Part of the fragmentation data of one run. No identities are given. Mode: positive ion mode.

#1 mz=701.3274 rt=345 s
184.0673 : 14.3
184.0741 : 78.8
560.4690 : 100.0

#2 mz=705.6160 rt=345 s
125.0007 : 4.3
184.0733 : 100.0
185.0762 : 58.6
186.0779 : 30.3
687.5704 : 11.2
703.3192 : 3.7

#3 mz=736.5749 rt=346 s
184.0740 : 15.6
547.4702 : 1.5
551.5023 : 31.5
557.5356 : 1.7
595.4658 : 1.2
666.4969 : 1.7
678.5422 : 2.5
704.5798 : 1.4
719.5889 : 1.2
736.5798 : 100.0

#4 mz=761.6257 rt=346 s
184.0731 : 22.7
703.5724 : 100.0
761.6188 : 21.3

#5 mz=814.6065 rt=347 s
184.0731 : 12.1
627.5313 : 2.2
628.5352 : 2.4
629.5410 : 18.7
673.5154 : 4.7
756.5514 : 100.0

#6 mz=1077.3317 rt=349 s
184.0730 : 9.3
706.5357 : 100.0
707.5399 : 89.3
708.5421 : 26.3

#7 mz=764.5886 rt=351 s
184.0732 : 14.8
579.5251 : 8.2
623.5029 : 29.8
706.5364 : 100.0

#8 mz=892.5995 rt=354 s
184.0734 : 3.6
387.2878 : 7.2
577.5148 : 10.4
615.5402 : 54.5
676.5426 : 4.9
706.5311 : 24.4
832.5385 : 4.0
834.5981 : 7.6
875.5661 : 14.6
892.6124 : 100.0

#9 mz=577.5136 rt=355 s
269.2244 : 1.2
361.2726 : 41.7
542.2845 : 4.2
560.2968 : 20.3
577.5176 : 100.0

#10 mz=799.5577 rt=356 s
102.0561 : 18.7
184.0717 : 6.5
279.2693 : 4.9
324.2917 : 14.3
361.2730 : 5.6
391.2813 : 6.0
542.2859 : 39.3
583.5056 : 71.9
739.5643 : 7.5
782.5309 : 100.0

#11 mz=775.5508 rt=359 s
102.0558 : 12.0
324.2898 : 6.4
492.2704 : 9.5
518.2836 : 11.4
559.5088 : 53.5
590.5142 : 4.6
603.5328 : 99.7
717.5674 : 11.9
758.5309 : 70.1
775.5573 : 100.0

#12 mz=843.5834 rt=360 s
627.5328 : 100.0
826.5561 : 16.8
843.5822 : 16.6

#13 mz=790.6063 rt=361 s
184.0729 : 13.4
604.5364 : 2.7
605.5404 : 13.4
649.5169 : 17.6
732.5508 : 100.0

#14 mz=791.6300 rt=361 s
184.0729 : 13.0
606.5435 : 4.7
650.5201 : 17.2
732.5505 : 9.5
733.5546 : 100.0

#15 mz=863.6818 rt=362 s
184.0736 : 14.8
603.5342 : 6.4
678.5507 : 17.5
732.5519 : 100.0
863.6802 : 88.6

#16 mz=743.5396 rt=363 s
146.9809 : 2.4
184.0734 : 31.2
549.4843 : 4.1
560.4725 : 3.1
571.4694 : 11.7
602.5127 : 5.5
684.4621 : 5.9
695.4627 : 16.4
732.5519 : 100.0
733.5573 : 4.7

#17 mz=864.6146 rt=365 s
184.0725 : 7.5
522.5221 : 5.2
540.5359 : 15.3
587.5381 : 6.7
679.5630 : 100.0
723.5328 : 7.0
732.5575 : 4.6
733.5555 : 24.6
806.5677 : 36.5
847.5679 : 3.2

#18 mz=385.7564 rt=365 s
293.1760 : 23.8
295.1933 : 9.5
368.3892 : 100.0
385.7542 : 13.0

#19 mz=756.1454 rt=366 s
184.0732 : 100.0
572.4683 : 8.2
696.4747 : 6.3
697.4637 : 19.0
732.5550 : 17.2
733.5411 : 8.9
733.5816 : 6.9
734.5574 : 12.1
735.5571 : 21.9
754.5300 : 22.0

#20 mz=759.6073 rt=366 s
86.0984 : 3.3
125.0002 : 7.7
184.0725 : 100.0
185.0753 : 48.0
576.5061 : 2.1
757.1394 : 12.0

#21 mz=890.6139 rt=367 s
184.0722 : 2.3
613.5544 : 9.0
629.5461 : 18.3
630.5522 : 100.0
705.5767 : 2.5
759.5673 : 6.1
832.5829 : 14.9
873.5808 : 3.6

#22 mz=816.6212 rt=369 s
184.0726 : 12.4
629.5464 : 6.1
630.5512 : 7.4
631.5541 : 42.7
758.5649 : 100.0

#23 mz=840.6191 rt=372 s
184.0730 : 5.8
653.5457 : 8.1
654.5532 : 11.6
655.5596 : 100.0
699.5323 : 21.2
782.5691 : 52.8

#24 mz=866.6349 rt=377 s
184.0731 : 9.7
589.5541 : 4.4
605.5515 : 3.8
606.5513 : 22.1
679.5668 : 2.6
680.5689 : 4.2
681.5715 : 30.9
808.5831 : 100.0
849.5870 : 2.7

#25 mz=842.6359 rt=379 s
184.0726 : 11.1
657.5704 : 9.6
784.5814 : 100.0
842.6250 : 28.7

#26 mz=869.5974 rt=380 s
184.0726 : 2.1
653.5469 : 100.0
786.5865 : 6.1
811.5898 : 6.2
852.5699 : 18.9
869.6089 : 50.1

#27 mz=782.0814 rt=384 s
184.0738 : 100.0
565.5324 : 11.8
731.5948 : 34.3
731.6160 : 13.4
732.5970 : 35.8
735.5784 : 20.9
746.6055 : 12.0
753.5681 : 21.2
761.5969 : 12.2
782.0803 : 12.3

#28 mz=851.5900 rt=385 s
102.0563 : 9.4
184.0723 : 9.8
352.3184 : 11.2
385.2744 : 6.7
566.2860 : 23.1
635.5403 : 46.3
734.5688 : 25.2
793.5894 : 76.2
834.5637 : 54.1
851.5898 : 100.0

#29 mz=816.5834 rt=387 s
184.0727 : 8.5
629.5495 : 1.2
630.5500 : 1.0
631.5631 : 49.0
675.5328 : 33.8
756.5474 : 2.0
758.5666 : 2.7
816.5734 : 100.0

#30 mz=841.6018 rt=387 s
655.5637 : 11.5
656.5668 : 100.0

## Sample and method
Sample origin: Homo sapiens
Run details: strain: GSC 8-11; material: cultured cells; genotype: scrambled shRNA control
Title: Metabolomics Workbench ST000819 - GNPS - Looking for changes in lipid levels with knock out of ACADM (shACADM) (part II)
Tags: Metabolomics Workbench, ST000819, MS analysis
